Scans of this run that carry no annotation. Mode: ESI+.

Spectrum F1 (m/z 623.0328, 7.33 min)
393.964; 26.4
413.975; 15.8
415.977; 14.5
455.988; 24.5
475.989; 27.3
477.988; 39.0
540.006; 100.0
541.001; 14.1
558.019; 35.6
623.029; 93.0

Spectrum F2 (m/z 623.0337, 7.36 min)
393.968; 23.1
413.976; 19.7
415.975; 14.1
455.985; 23.0
475.997; 30.4
477.987; 38.3
540.008; 100.0
541.005; 14.0
558.011; 38.5
623.030; 94.8

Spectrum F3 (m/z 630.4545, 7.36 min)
236.187; 3.5
236.237; 17.8
237.236; 3.8
252.267; 4.8
264.268; 100.0
265.271; 16.8
282.258; 5.1
282.284; 5.7
612.470; 3.7
613.443; 3.7

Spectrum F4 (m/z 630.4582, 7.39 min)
184.076; 8.1
236.236; 12.5
237.245; 4.5
264.267; 100.0
265.229; 4.8
265.271; 21.3
282.278; 14.1
436.376; 4.5
451.349; 6.0
505.219; 6.3

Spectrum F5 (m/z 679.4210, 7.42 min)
122.099; 5.8
135.000; 13.1
184.073; 76.2
216.918; 6.9
270.977; 11.1
282.986; 5.9
301.098; 5.6
360.898; 7.5
584.356; 5.7
679.419; 100.0

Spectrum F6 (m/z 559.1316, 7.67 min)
135.002; 3.6
158.968; 2.7
184.068; 2.6
224.044; 1.9
226.049; 1.9
300.057; 1.8
559.130; 100.0

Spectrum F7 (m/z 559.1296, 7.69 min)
158.964; 1.7
198.855; 1.5
216.920; 1.8
226.038; 1.6
226.941; 1.6
227.042; 1.8
357.066; 1.5
559.126; 100.0

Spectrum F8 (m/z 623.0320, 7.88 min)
331.953; 11.5
351.954; 13.1
393.971; 22.7
415.966; 13.3
455.987; 19.2
475.994; 18.1
477.989; 33.6
540.005; 99.0
558.019; 37.5
623.030; 100.0

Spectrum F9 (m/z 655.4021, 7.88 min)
184.068; 17.5
200.959; 6.0
211.208; 5.5
229.185; 6.2
244.973; 10.3
479.288; 9.5
479.362; 100.0
480.351; 29.8
480.378; 28.9
483.246; 7.9

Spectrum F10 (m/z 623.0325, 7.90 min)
331.951; 13.8
393.969; 25.6
413.974; 19.3
455.988; 17.1
475.990; 18.8
477.986; 36.6
540.010; 100.0
541.016; 15.4
558.021; 32.6
623.033; 80.7

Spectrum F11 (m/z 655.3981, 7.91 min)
140.062; 6.6
146.045; 6.3
184.074; 16.2
200.951; 7.8
236.216; 7.8
244.981; 9.1
326.894; 7.4
376.064; 6.2
479.366; 100.0
480.373; 23.1

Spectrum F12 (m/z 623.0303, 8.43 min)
331.953; 16.7
393.969; 21.2
413.971; 11.8
455.984; 16.1
475.996; 21.0
477.989; 29.4
540.005; 100.0
541.019; 10.2
558.024; 19.4
623.032; 80.3

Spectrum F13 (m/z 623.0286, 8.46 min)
226.951; 15.1
349.958; 12.3
393.977; 20.8
415.980; 15.6
455.989; 13.9
475.995; 21.4
477.984; 34.9
540.007; 100.0
558.011; 25.7
623.034; 86.3

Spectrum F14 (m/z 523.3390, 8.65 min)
107.074; 4.1
135.006; 5.6
184.861; 6.7
184.888; 6.5
252.874; 5.9
341.292; 3.9
523.339; 100.0

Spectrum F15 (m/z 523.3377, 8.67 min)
158.986; 5.4
184.066; 5.5
184.889; 11.1
185.073; 5.3
200.957; 5.8
318.870; 5.1
523.336; 100.0

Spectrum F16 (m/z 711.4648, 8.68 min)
184.071; 4.3
199.021; 3.1
200.946; 6.9
285.241; 4.3
535.430; 100.0
536.360; 7.3
536.440; 35.8
537.431; 9.2
709.160; 4.9
711.463; 18.0

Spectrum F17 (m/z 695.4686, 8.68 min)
200.957; 8.9
216.922; 20.6
226.883; 4.8
226.952; 18.8
360.320; 5.9
519.287; 7.1
519.347; 19.9
519.438; 100.0
520.440; 34.9
521.452; 13.0

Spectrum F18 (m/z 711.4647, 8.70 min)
120.965; 3.5
200.953; 9.3
218.918; 3.2
232.913; 3.4
285.235; 8.7
535.430; 100.0
536.436; 35.6
537.425; 5.0
709.173; 5.0
711.474; 16.6

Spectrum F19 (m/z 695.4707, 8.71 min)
158.965; 15.1
200.955; 14.0
216.922; 19.5
226.947; 22.7
309.297; 6.8
420.878; 6.6
519.369; 14.1
519.434; 100.0
520.444; 35.0
695.468; 36.5

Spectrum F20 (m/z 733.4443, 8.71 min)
158.965; 5.4
184.072; 100.0
185.078; 10.8
200.949; 11.4
216.926; 4.3
226.949; 6.1
273.180; 4.0
505.240; 10.2
561.452; 8.0
733.446; 17.4

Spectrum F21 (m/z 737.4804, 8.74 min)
120.966; 12.9
135.001; 9.8
184.073; 31.9
200.950; 18.9
216.922; 8.1
561.323; 9.2
561.448; 100.0
562.449; 52.1
563.466; 16.6
737.491; 24.8

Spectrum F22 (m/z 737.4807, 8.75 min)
158.965; 10.7
184.071; 27.6
200.953; 29.0
226.951; 28.5
270.982; 8.7
561.447; 100.0
562.452; 35.9
595.469; 8.5
735.461; 9.2
737.471; 21.5

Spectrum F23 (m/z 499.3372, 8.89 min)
102.005; 5.3
135.004; 9.1
158.964; 71.3
184.893; 12.4
226.951; 24.4
234.930; 4.1
291.114; 4.1
385.313; 4.3
499.339; 100.0

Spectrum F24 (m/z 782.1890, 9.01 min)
146.982; 32.4
184.074; 100.0
216.923; 5.5
575.496; 6.8
576.518; 5.2
597.484; 11.9
598.493; 5.7
721.468; 9.5
780.564; 10.7
782.192; 18.2

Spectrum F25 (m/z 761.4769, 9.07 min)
184.072; 100.0
185.072; 5.2
216.917; 5.1
226.950; 11.1
505.238; 5.7
533.269; 6.0
761.484; 13.2

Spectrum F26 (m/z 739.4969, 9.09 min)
135.004; 11.0
184.072; 7.0
200.952; 5.8
216.922; 6.2
226.953; 22.5
563.324; 5.3
563.466; 100.0
564.467; 40.2
565.461; 8.0
739.502; 20.9

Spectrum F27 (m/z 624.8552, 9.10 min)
158.967; 4.8
216.922; 6.6
226.952; 18.0
413.982; 4.9
477.989; 6.5
539.994; 7.5
558.007; 6.6
622.029; 100.0
622.981; 6.0
623.031; 24.8

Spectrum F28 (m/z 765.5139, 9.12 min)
146.977; 13.0
184.068; 16.6
200.950; 21.7
216.921; 11.8
226.951; 40.7
589.480; 100.0
590.421; 17.3
590.476; 31.4
762.452; 9.9
765.504; 28.4

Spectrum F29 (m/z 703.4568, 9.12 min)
146.982; 8.7
158.964; 8.5
184.073; 100.0
226.910; 6.0
226.947; 42.4
294.936; 6.8
362.915; 5.0
495.440; 4.8
518.427; 5.1
703.449; 13.7

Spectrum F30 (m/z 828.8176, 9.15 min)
146.979; 13.5
184.073; 63.7
200.948; 30.3
216.924; 40.6
226.950; 100.0
294.943; 12.4
352.897; 21.3
404.911; 13.9
420.890; 16.1
761.475; 21.7

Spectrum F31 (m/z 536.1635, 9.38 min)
135.002; 27.1
167.055; 60.4
216.915; 20.1
264.266; 29.6
281.048; 19.3
299.058; 100.0
300.060; 24.2
301.061; 19.8
344.973; 23.6
359.024; 20.9

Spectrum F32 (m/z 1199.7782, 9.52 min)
158.964; 1.6
226.947; 1.4
294.941; 1.6
566.920; 1.6
722.770; 1.5
752.550; 1.5
802.533; 1.6
1197.769; 3.5
1197.839; 1.6
1199.772; 100.0

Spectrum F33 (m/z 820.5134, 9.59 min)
184.071; 10.8
216.922; 35.4
226.949; 36.7
352.900; 17.9
569.436; 11.1
693.448; 24.4
752.517; 100.0
753.467; 15.0
753.530; 37.0
754.514; 13.0

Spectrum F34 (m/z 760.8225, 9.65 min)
184.023; 6.1
184.072; 100.0
185.074; 8.8
200.954; 6.3
216.924; 34.1
218.918; 18.0
226.952; 55.5
352.895; 10.9
420.883; 6.7
488.867; 6.4

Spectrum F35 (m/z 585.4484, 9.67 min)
107.967; 8.7
128.968; 6.3
158.966; 14.1
176.061; 7.0
200.955; 11.7
216.928; 7.1
226.954; 15.0
529.329; 8.3
529.377; 15.3
585.449; 100.0

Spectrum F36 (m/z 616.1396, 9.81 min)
167.055; 7.6
239.093; 10.3
241.093; 12.8
287.010; 7.9
300.066; 6.4
301.052; 11.0
355.069; 6.8
357.062; 12.3
358.063; 11.2
616.136; 100.0

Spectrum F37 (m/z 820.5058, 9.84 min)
146.983; 64.3
216.922; 29.9
226.951; 47.1
547.478; 20.4
569.454; 50.4
685.434; 46.7
686.426; 20.4
693.443; 42.8
752.520; 100.0
753.509; 27.4

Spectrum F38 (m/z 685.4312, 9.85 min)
685.431; 100.0

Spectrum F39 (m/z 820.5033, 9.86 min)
146.981; 23.9
226.947; 9.0
569.457; 16.3
685.335; 13.1
685.432; 100.0
686.432; 39.8
687.445; 14.4
693.442; 12.8
752.511; 24.0
753.515; 7.7

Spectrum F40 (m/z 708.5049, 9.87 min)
184.074; 46.2
439.206; 25.0
495.258; 100.0
496.263; 22.3
551.321; 60.6
552.326; 37.0
607.381; 60.6
608.366; 17.0
639.492; 16.6
663.432; 30.5

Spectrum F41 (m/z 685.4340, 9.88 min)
685.434; 100.0

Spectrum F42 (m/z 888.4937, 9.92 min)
146.980; 22.9
158.966; 72.1
216.917; 17.1
226.950; 100.0
569.455; 42.2
685.441; 35.9
693.438; 38.7
694.470; 20.8
752.524; 76.8
753.518; 39.5

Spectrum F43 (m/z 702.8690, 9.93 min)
146.980; 3.4
158.963; 28.6
184.074; 53.3
185.076; 6.1
226.830; 3.4
226.952; 100.0
294.937; 5.1
362.931; 7.9
495.452; 3.9
496.435; 5.0

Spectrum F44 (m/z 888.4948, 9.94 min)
146.983; 43.6
158.965; 32.8
216.923; 25.4
226.949; 100.0
569.458; 27.3
570.463; 18.2
685.429; 25.7
693.449; 32.3
752.507; 76.5
753.515; 51.6

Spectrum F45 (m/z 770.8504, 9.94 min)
158.962; 15.8
184.075; 7.7
200.956; 5.5
216.924; 7.4
226.952; 100.0
227.956; 9.6
294.940; 4.9
362.924; 14.4
430.897; 4.0
430.918; 5.4

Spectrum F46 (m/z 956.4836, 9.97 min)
146.982; 18.0
158.963; 26.0
218.921; 13.4
226.951; 100.0
352.896; 14.3
420.884; 13.4
685.446; 17.7
693.448; 26.9
752.517; 53.4
753.527; 36.2

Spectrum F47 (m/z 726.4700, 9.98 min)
184.073; 37.8
226.949; 3.0
685.275; 4.2
685.432; 100.0
686.437; 51.6
687.434; 8.4

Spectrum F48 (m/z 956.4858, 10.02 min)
146.982; 26.6
158.964; 23.3
216.923; 19.8
226.953; 74.2
352.896; 15.6
569.441; 27.5
693.444; 44.3
752.518; 100.0
753.459; 14.7
753.526; 60.2

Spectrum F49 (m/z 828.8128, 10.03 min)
134.997; 10.0
146.977; 12.8
158.958; 11.1
216.925; 46.9
226.949; 100.0
352.900; 14.5
354.891; 10.7
362.925; 12.9
420.881; 15.6
693.428; 8.6

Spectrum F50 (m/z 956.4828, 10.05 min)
146.988; 24.0
158.964; 25.8
226.951; 82.6
569.443; 23.8
569.459; 24.9
693.450; 40.8
694.456; 18.6
752.523; 100.0
753.523; 57.5
754.528; 17.2

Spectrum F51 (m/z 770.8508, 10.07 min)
158.964; 17.2
226.951; 100.0
227.948; 4.9
294.939; 6.2
362.924; 16.5
430.920; 10.9

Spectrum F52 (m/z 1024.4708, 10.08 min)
146.985; 15.5
226.953; 64.8
270.983; 8.6
326.893; 8.6
412.855; 10.9
569.457; 13.1
693.453; 25.0
752.526; 100.0
753.516; 19.4
754.521; 11.6

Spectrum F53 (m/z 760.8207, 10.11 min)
158.965; 25.2
184.022; 9.6
184.073; 65.3
216.918; 34.1
226.950; 100.0
294.943; 10.7
352.900; 16.2
354.887; 9.4
362.918; 10.6
420.885; 8.9

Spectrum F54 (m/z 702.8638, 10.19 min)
158.965; 13.7
184.071; 21.4
226.950; 100.0
294.936; 6.1
362.916; 6.4

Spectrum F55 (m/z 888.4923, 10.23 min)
146.981; 43.9
216.923; 23.2
226.946; 29.7
569.457; 41.7
570.443; 24.3
570.474; 18.4
693.454; 42.4
694.441; 18.2
752.519; 100.0
753.521; 33.0

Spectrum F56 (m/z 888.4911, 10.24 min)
146.982; 54.6
158.962; 19.0
226.951; 41.4
547.466; 17.6
569.453; 42.9
570.460; 15.5
693.438; 31.5
694.448; 22.1
752.522; 100.0
753.532; 40.9

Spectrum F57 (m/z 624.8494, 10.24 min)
158.961; 22.3
216.923; 46.7
218.917; 13.8
226.949; 54.4
393.965; 8.6
477.983; 9.9
539.997; 26.1
621.926; 9.5
622.024; 100.0
623.009; 21.9

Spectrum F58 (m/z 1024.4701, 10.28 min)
146.984; 14.8
158.958; 10.9
226.951; 41.1
352.891; 15.3
569.399; 7.8
569.453; 10.2
693.469; 18.8
752.520; 100.0
753.519; 27.8
754.521; 21.4

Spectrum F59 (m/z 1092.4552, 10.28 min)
146.986; 11.6
226.946; 52.6
362.928; 12.4
569.434; 15.9
693.451; 19.5
694.463; 12.9
752.511; 100.0
753.525; 40.4
754.531; 14.2
820.519; 12.8

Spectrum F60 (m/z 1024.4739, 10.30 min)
146.980; 16.3
158.948; 9.5
216.922; 10.6
226.949; 49.9
294.932; 9.5
569.437; 13.5
693.442; 18.8
694.454; 15.2
752.519; 100.0
753.526; 34.2

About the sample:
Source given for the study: animalia
Instrument: maXis
Preparation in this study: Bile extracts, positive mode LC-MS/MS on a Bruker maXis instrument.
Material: bile
Method: positive mode LC-MS/MS, maXis
Data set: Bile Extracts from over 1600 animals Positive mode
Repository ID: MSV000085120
